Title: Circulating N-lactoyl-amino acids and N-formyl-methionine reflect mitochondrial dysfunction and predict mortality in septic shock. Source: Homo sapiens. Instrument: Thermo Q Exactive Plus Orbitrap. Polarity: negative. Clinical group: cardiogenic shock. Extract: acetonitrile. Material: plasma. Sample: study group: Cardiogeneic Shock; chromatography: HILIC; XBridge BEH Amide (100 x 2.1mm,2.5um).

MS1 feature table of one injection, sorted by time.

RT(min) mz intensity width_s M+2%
7.30 173.046 9.7e3 11 -
7.30 162.031 9.2e3 11 -
7.32 339.200 2.0e4 37 -
7.32 164.035 1.1e4 16 -
7.32 95.986 1.1e4 16 -
7.32 118.952 9.9e3 8 -
7.34 180.990 1.9e4 271 -
7.34 110.000 1.0e4 25 -
7.36 283.029 1.3e4 20 -
7.36 216.013 1.2e4 95 -
7.36 352.972 1.2e4 13 -
7.39 103.022 1.3e4 56 -
7.39 346.019 1.2e4 50 -
7.43 326.909 9.9e3 20 -
7.47 392.025 1.6e4 245 -
7.47 73.013 1.2e4 12 -
7.47 362.906 9.9e3 19 -
7.50 173.962 1.2e4 16 -
7.50 164.047 9.8e3 19 -
7.50 130.015 9.4e3 8 -
7.50 201.077 8.9e3 13 -
7.52 124.991 1.1e4 26 -
7.52 175.062 9.9e3 16 -
7.52 111.045 9.6e3 9 -
7.54 117.030 1.2e4 8 -
7.56 197.903 1.2e4 33 -
7.56 166.015 1.1e4 16 -
7.56 170.057 1.0e4 16 -
7.61 158.127 1.4e4 38 -
7.61 138.911 1.0e4 15 -
7.61 162.056 9.6e3 20 -
7.63 267.091 1.3e4 28 -
7.63 215.964 8.9e3 8 -
7.67 141.092 1.2e4 57 -
7.67 161.036 1.2e4 24 -
7.67 124.052 1.1e4 13 -
7.67 384.972 1.1e4 13 -
7.67 352.972 1.1e4 20 -
7.67 313.066 1.0e4 21 -
7.69 174.041 1.1e4 32 -
7.69 145.087 1.0e4 9 -
7.69 156.030 1.0e4 41 -
7.69 268.902 9.2e3 20 -
7.69 141.067 9.0e3 8 -
7.72 242.104 9.8e3 11 -
7.72 139.999 9.3e3 13 -
7.74 140.962 1.6e4 54 -
7.74 355.978 1.1e4 21 -
7.74 138.999 1.0e4 8 -
7.76 374.920 1.2e4 16 -
7.76 295.808 1.2e4 30 -
7.78 418.967 1.7e4 294 -
7.78 234.929 1.1e4 19 -
7.78 442.937 8.5e3 9 -
7.80 341.924 1.1e4 75 -
7.80 163.040 1.1e4 19 -
7.80 144.045 1.0e4 65 -
7.83 508.964 1.6e4 104 -
7.83 94.972 1.2e4 25 -
7.83 148.052 1.1e4 12 -
7.85 96.978 1.6e4 344 -
7.85 173.962 1.2e4 13 -
7.85 117.030 9.4e3 16 -
7.87 320.997 2.2e4 340 -
7.87 98.036 1.1e4 21 -
7.87 191.108 1.1e4 17 -
7.87 365.988 1.1e4 26 -
7.87 162.031 1.0e4 24 -
7.89 500.905 1.3e4 11 -
7.89 364.890 1.1e4 24 -
7.89 96.029 9.2e3 17 -
7.91 92.928 1.4e4 15 -
7.91 116.046 9.9e3 13 -
7.91 158.127 9.7e3 11 -
7.91 532.984 9.4e3 13 -
7.91 121.031 9.3e3 7 -
7.94 137.996 2.0e4 379 -
7.94 283.029 1.4e4 29 -
7.94 125.024 1.2e4 24 -
7.94 215.964 9.6e3 9 -
7.96 421.006 1.2e4 38 -
7.96 111.045 1.0e4 15 -
7.96 318.922 8.8e3 8 -
7.98 143.035 2.1e4 257 -
7.98 300.968 1.4e4 120 -
7.98 116.044 1.3e4 37 -
7.98 144.030 1.3e4 111 -
7.98 81.991 1.2e4 50 -
7.98 417.038 1.1e4 9 -
8.00 313.066 1.2e4 13 -
8.02 178.984 1.8e4 140 -
8.02 384.972 8.5e3 16 -
8.05 216.013 1.1e4 83 -
8.05 145.087 1.1e4 11 -
8.05 214.071 1.1e4 11 -
8.05 137.987 9.5e3 11 -
8.05 197.903 9.2e3 21 -
8.05 374.920 8.8e3 11 -
8.07 166.015 1.3e4 21 -
8.07 288.992 1.1e4 38 -
